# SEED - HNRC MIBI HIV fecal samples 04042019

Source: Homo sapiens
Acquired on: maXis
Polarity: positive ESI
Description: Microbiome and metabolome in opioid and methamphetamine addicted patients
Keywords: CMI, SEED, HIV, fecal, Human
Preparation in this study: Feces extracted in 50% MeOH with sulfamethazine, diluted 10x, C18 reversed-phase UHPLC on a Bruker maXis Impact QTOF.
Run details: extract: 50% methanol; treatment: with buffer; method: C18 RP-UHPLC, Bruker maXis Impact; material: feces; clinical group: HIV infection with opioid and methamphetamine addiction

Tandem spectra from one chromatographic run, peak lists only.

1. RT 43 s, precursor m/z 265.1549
peakList = [(101.059, 6), (123.091, 16), (136.931, 4), (165.102, 100), (166.106, 8), (265.154, 76)]

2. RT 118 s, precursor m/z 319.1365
peakList = [(72.081, 3), (84.081, 5), (159.116, 6), (261.131, 32), (277.131, 8), (284.113, 3), (302.129, 3), (303.142, 5), (319.137, 100)]

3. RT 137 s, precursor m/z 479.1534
peakList = [(173.126, 4), (479.156, 100)]

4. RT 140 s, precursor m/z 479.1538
peakList = [(129.105, 3), (136.078, 5), (349.182, 2), (479.154, 100)]

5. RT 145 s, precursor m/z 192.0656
peakList = [(91.054, 5), (104.050, 4), (107.048, 7), (118.065, 5), (128.049, 100), (129.052, 8), (132.044, 22), (135.042, 8), (146.060, 94), (147.064, 6)]

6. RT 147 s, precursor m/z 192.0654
peakList = [(91.054, 4), (104.049, 5), (107.048, 4), (118.064, 8), (128.049, 100), (129.051, 8), (132.044, 22), (146.060, 94), (147.063, 7)]

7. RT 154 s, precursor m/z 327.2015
peakList = [(84.081, 9), (89.060, 89), (91.053, 8), (119.049, 19), (120.080, 17), (133.087, 27), (136.075, 100), (137.079, 8), (210.112, 17), (327.198, 9)]

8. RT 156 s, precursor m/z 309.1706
peakList = [(84.082, 3), (101.060, 8), (109.076, 6), (135.091, 4), (147.091, 14), (191.117, 7), (209.128, 100), (210.131, 14), (307.165, 13)]

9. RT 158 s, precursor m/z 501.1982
peakList = [(261.135, 7), (305.159, 7), (307.081, 18), (325.092, 12), (349.180, 6), (351.108, 8), (369.117, 15), (393.209, 49), (394.213, 9), (501.196, 100)]

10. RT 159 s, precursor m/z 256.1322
peakList = [(78.034, 4), (156.080, 100), (157.084, 14), (256.132, 16)]

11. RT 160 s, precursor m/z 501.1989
peakList = [(129.103, 11), (307.083, 21), (325.092, 11), (351.112, 11), (369.120, 11), (393.208, 43), (394.212, 13), (395.135, 9), (413.145, 8), (501.198, 100)]

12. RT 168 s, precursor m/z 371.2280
peakList = [(84.082, 10), (89.060, 100), (90.062, 7), (127.085, 5), (129.101, 13), (130.088, 7), (133.086, 60), (177.112, 10), (196.142, 7), (197.126, 7)]

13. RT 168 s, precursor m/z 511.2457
peakList = [(70.065, 15), (84.081, 19), (86.095, 17), (102.056, 13), (129.102, 38), (136.074, 20), (181.095, 19), (187.108, 100), (209.094, 13), (244.129, 11)]

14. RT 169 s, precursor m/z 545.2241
peakList = [(129.102, 6), (307.083, 13), (325.093, 9), (331.175, 7), (349.181, 9), (351.111, 8), (369.118, 10), (437.235, 37), (438.241, 5), (545.223, 100)]

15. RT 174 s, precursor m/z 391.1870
peakList = [(84.081, 4), (120.080, 6), (129.102, 8), (136.074, 7), (173.070, 7), (245.127, 8), (273.123, 66), (274.125, 9), (291.134, 17), (391.187, 100)]

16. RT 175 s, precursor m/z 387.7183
peakList = [(84.080, 15), (86.097, 14), (110.070, 8), (120.080, 6), (129.103, 29), (155.117, 6), (173.071, 6), (268.140, 6), (273.124, 100), (291.134, 16)]

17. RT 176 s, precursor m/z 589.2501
peakList = [(305.158, 7), (307.082, 11), (351.110, 6), (369.124, 8), (395.134, 9), (413.141, 7), (437.241, 6), (481.262, 22), (482.269, 9), (589.251, 100)]

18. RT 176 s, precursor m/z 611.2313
peakList = [(72.082, 1), (74.062, 1), (129.103, 2), (353.105, 1), (591.254, 7), (592.249, 1), (608.345, 1), (611.233, 100)]

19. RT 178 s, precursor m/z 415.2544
peakList = [(84.080, 6), (86.096, 8), (89.060, 100), (90.059, 5), (110.071, 10), (120.081, 7), (129.102, 16), (133.086, 59), (134.092, 7), (177.111, 13)]

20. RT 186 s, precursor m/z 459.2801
peakList = [(84.081, 4), (86.098, 5), (87.043, 7), (89.059, 100), (129.102, 13), (133.086, 75), (134.088, 7), (136.074, 6), (177.111, 24), (215.136, 4)]

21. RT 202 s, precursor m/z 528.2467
peakList = [(86.097, 23), (120.081, 91), (129.103, 21), (159.077, 27), (166.085, 49), (177.102, 100), (205.097, 41), (262.119, 35), (267.133, 26), (306.144, 67)]

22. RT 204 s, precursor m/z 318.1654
peakList = [(89.060, 48), (145.017, 38), (189.046, 100), (241.093, 57), (277.091, 39), (283.103, 35)]

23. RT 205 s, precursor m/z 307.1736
peakList = [(83.086, 37), (124.076, 9), (126.090, 100), (136.076, 25), (138.090, 41), (164.071, 12), (166.087, 72), (247.077, 15), (263.176, 16), (291.169, 34)]

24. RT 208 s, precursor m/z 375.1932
peakList = [(84.082, 14), (129.101, 14), (144.079, 17), (170.059, 59), (210.128, 100), (211.131, 14), (273.161, 59), (274.162, 15), (281.087, 17), (373.216, 18)]

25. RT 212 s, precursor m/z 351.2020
peakList = [(73.029, 18), (87.045, 11), (89.060, 100), (90.064, 8), (102.068, 9), (133.087, 68), (134.093, 5), (144.075, 5), (177.113, 23), (261.132, 5)]

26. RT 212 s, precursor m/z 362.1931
peakList = [(89.060, 42), (133.086, 35), (144.077, 6), (177.113, 21), (221.139, 5), (233.070, 5), (277.097, 4), (359.687, 8), (360.187, 6), (362.193, 100)]

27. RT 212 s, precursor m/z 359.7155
peakList = [(89.060, 100), (133.087, 80), (144.077, 17), (145.017, 11), (163.030, 9), (177.112, 39), (189.044, 20), (196.086, 11), (233.072, 24), (277.098, 14)]

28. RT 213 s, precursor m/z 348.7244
peakList = [(73.029, 13), (80.054, 8), (87.045, 7), (89.060, 100), (90.065, 8), (102.068, 10), (124.080, 11), (129.104, 4), (133.086, 56), (177.113, 13)]

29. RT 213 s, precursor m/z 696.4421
peakList = [(87.045, 6), (89.060, 58), (131.071, 6), (133.086, 100), (134.090, 9), (177.113, 42), (221.140, 9), (679.414, 16), (680.417, 7), (696.441, 9)]

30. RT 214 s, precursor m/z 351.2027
peakList = [(73.029, 21), (80.053, 12), (89.060, 100), (90.065, 11), (129.106, 17), (130.064, 12), (131.069, 11), (133.088, 67), (177.112, 24), (196.095, 14)]

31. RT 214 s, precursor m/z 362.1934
peakList = [(86.098, 18), (89.060, 59), (120.081, 26), (133.087, 53), (257.082, 17), (285.076, 39), (327.089, 88), (328.094, 17), (345.093, 20), (362.192, 100)]

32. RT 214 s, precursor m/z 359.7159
peakList = [(89.060, 87), (120.081, 21), (129.101, 29), (133.087, 100), (177.112, 19), (233.074, 26), (240.114, 24), (285.077, 35), (303.080, 19), (327.094, 36)]

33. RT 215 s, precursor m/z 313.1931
peakList = [(101.059, 12), (122.085, 33), (213.140, 100), (214.144, 16), (313.191, 37)]

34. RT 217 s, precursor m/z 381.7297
peakList = [(73.030, 8), (89.060, 100), (102.068, 10), (131.071, 8), (133.086, 93), (144.078, 12), (177.113, 43), (221.140, 10), (233.071, 13), (277.097, 11)]

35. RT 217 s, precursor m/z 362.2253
peakList = [(73.029, 36), (80.056, 15), (87.045, 18), (89.060, 100), (102.069, 15), (120.081, 8), (124.081, 9), (129.103, 7), (133.086, 48), (177.114, 7)]

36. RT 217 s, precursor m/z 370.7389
peakList = [(73.029, 20), (87.043, 8), (89.060, 100), (102.069, 11), (133.086, 61), (177.113, 26), (210.130, 15), (325.080, 6), (343.081, 7), (369.066, 7)]

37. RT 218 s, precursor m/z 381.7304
peakList = [(89.060, 100), (105.034, 16), (120.080, 14), (124.080, 12), (133.086, 59), (134.090, 11), (177.114, 49), (178.118, 11), (233.070, 12), (359.683, 14)]

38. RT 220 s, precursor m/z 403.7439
peakList = [(73.029, 8), (89.060, 99), (102.069, 11), (124.081, 9), (133.087, 100), (144.078, 20), (177.114, 55), (221.141, 11), (233.072, 11), (277.099, 8)]

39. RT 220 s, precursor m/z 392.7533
peakList = [(73.028, 12), (80.056, 6), (87.045, 9), (89.061, 100), (102.068, 15), (124.082, 10), (133.087, 72), (134.091, 5), (144.078, 5), (177.114, 32)]

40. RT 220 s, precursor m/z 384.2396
peakList = [(73.029, 29), (80.055, 15), (87.045, 19), (89.060, 100), (102.069, 27), (124.081, 9), (133.087, 77), (134.091, 7), (177.114, 14), (261.138, 19)]

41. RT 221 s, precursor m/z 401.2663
peakList = [(87.045, 10), (89.060, 100), (102.068, 13), (120.082, 9), (124.081, 13), (133.087, 97), (144.079, 10), (177.114, 48), (189.046, 8), (233.072, 11)]

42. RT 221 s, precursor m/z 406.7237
peakList = [(89.060, 22), (90.065, 5), (133.087, 21), (134.090, 4), (144.080, 6), (177.114, 11), (178.117, 4), (221.141, 3), (403.717, 3), (406.723, 100)]

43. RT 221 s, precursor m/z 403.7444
peakList = [(87.046, 11), (89.060, 100), (102.069, 10), (120.081, 14), (124.082, 10), (133.087, 75), (144.078, 25), (177.114, 34), (221.141, 10), (233.073, 13)]

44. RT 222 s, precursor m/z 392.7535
peakList = [(73.029, 15), (80.057, 12), (86.097, 8), (87.045, 14), (89.061, 100), (102.068, 11), (120.082, 24), (124.082, 20), (133.087, 62), (177.114, 22)]

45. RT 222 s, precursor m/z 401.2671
peakList = [(80.055, 18), (86.097, 14), (89.060, 79), (102.070, 20), (120.081, 32), (129.103, 33), (133.087, 100), (177.114, 59), (191.119, 18), (233.069, 14)]

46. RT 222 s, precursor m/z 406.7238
peakList = [(80.055, 24), (87.048, 24), (89.061, 86), (102.071, 12), (124.082, 25), (129.104, 17), (131.072, 15), (133.088, 90), (177.115, 28), (406.724, 100)]

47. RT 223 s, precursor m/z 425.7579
peakList = [(73.030, 6), (80.054, 6), (89.061, 81), (102.068, 11), (124.081, 9), (133.087, 100), (134.091, 6), (144.078, 18), (177.113, 48), (221.141, 13)]

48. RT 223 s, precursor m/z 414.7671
peakList = [(73.029, 11), (80.055, 12), (87.046, 11), (89.060, 100), (102.069, 17), (124.082, 14), (133.087, 100), (155.101, 6), (177.114, 39), (221.140, 6)]

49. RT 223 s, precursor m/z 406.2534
peakList = [(73.030, 28), (80.055, 15), (87.045, 11), (89.061, 100), (90.064, 5), (102.068, 21), (124.082, 18), (133.087, 74), (134.090, 6), (177.114, 17)]

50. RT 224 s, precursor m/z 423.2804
peakList = [(87.045, 9), (89.061, 89), (102.069, 11), (124.082, 13), (133.087, 100), (144.078, 16), (166.091, 7), (177.113, 45), (221.140, 9), (233.073, 7)]

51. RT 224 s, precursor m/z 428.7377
peakList = [(89.061, 29), (133.087, 30), (134.091, 3), (144.079, 7), (177.115, 16), (178.117, 3), (221.142, 4), (425.729, 3), (426.231, 4), (428.737, 100)]

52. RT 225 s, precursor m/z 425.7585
peakList = [(73.030, 8), (87.045, 6), (89.061, 98), (102.069, 11), (133.087, 100), (134.091, 9), (144.078, 17), (166.091, 8), (177.114, 40), (221.141, 11)]

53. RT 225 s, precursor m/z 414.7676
peakList = [(73.030, 14), (80.055, 15), (87.046, 10), (89.061, 100), (102.069, 22), (124.082, 17), (131.072, 8), (133.088, 90), (134.090, 14), (177.114, 29)]

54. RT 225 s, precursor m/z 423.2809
peakList = [(86.097, 7), (89.061, 100), (102.069, 12), (120.083, 8), (124.082, 13), (133.088, 95), (144.079, 11), (177.113, 34), (221.139, 12), (233.075, 12)]

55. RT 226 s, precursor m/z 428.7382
peakList = [(89.061, 32), (120.081, 10), (129.103, 5), (131.071, 5), (133.087, 33), (142.940, 4), (144.078, 7), (166.087, 5), (177.114, 15), (428.737, 100)]

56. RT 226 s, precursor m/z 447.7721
peakList = [(87.045, 6), (89.061, 69), (102.069, 11), (124.082, 10), (133.087, 100), (144.079, 25), (155.101, 7), (166.092, 10), (177.114, 51), (221.141, 14)]

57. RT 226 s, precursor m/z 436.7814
peakList = [(73.030, 9), (80.056, 8), (87.046, 12), (89.061, 88), (102.069, 21), (124.082, 16), (133.087, 100), (144.078, 8), (177.114, 43), (221.141, 8)]

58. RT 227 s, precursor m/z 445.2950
peakList = [(89.061, 82), (102.069, 11), (124.082, 9), (133.087, 100), (144.078, 20), (166.092, 9), (177.114, 51), (221.141, 13), (236.070, 13), (253.096, 17)]

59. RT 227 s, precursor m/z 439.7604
peakList = [(73.029, 12), (80.056, 8), (89.061, 100), (102.069, 15), (124.082, 11), (133.087, 87), (134.091, 8), (144.078, 11), (177.115, 32), (253.096, 12)]

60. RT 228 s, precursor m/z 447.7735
peakList = [(87.046, 7), (89.061, 95), (102.069, 13), (124.083, 10), (133.087, 100), (144.079, 20), (166.093, 9), (177.114, 46), (221.142, 11), (233.073, 6)]
